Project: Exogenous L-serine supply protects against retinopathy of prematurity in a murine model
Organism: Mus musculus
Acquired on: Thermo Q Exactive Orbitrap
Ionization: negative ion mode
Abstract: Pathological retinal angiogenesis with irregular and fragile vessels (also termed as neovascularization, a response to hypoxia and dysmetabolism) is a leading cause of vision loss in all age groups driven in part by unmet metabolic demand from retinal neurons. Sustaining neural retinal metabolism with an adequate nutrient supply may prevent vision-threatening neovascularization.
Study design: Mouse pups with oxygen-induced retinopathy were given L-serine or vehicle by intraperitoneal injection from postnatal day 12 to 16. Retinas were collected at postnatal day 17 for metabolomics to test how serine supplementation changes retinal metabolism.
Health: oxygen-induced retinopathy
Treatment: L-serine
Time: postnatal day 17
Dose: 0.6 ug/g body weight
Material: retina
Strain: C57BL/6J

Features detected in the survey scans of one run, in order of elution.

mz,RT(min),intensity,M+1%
147.0741,2.54,1.6e4,-
258.1097,2.54,1.4e4,-
198.0406,2.54,1.3e4,-
280.0941,2.54,1.2e4,-
91.0127,2.56,1.4e4,-
105.9346,2.58,4.9e4,-
141.0289,2.58,2.5e4,-
93.0194,2.58,1.6e4,-
126.0658,2.58,1.4e4,-
168.0398,2.58,1.2e4,-
204.0513,2.58,1.2e4,-
107.0147,2.60,4.0e4,-
108.0463,2.60,1.3e4,-
109.0029,2.60,1.2e4,-
797.5312,2.65,1.7e4,-
69.9191,2.65,1.5e4,-
305.1257,2.65,1.2e4,-
865.5004,2.67,7.5e4,55
769.5004,2.67,3.6e4,48
256.0940,2.67,2.3e4,-
452.7592,2.67,1.9e4,-
819.5171,2.67,1.6e4,-
883.5315,2.69,9.7e4,46
882.5265,2.69,6.7e4,-
438.7437,2.69,5.5e4,59
416.7593,2.69,3.0e4,-
773.5318,2.69,2.8e4,46
855.4992,2.69,2.3e4,-
929.5171,2.69,2.0e4,-
832.5109,2.69,1.7e4,-
523.4505,2.69,1.6e4,-
133.9980,2.69,1.5e4,-
495.4193,2.71,2.9e4,-
134.0455,2.71,2.5e4,-
78.3856,2.71,2.1e4,-
701.5114,2.71,1.9e4,-
195.9675,2.74,7.9e4,-
834.5046,2.77,1.0e5,58
938.5521,2.77,6.2e4,42
293.1782,2.77,4.0e4,-
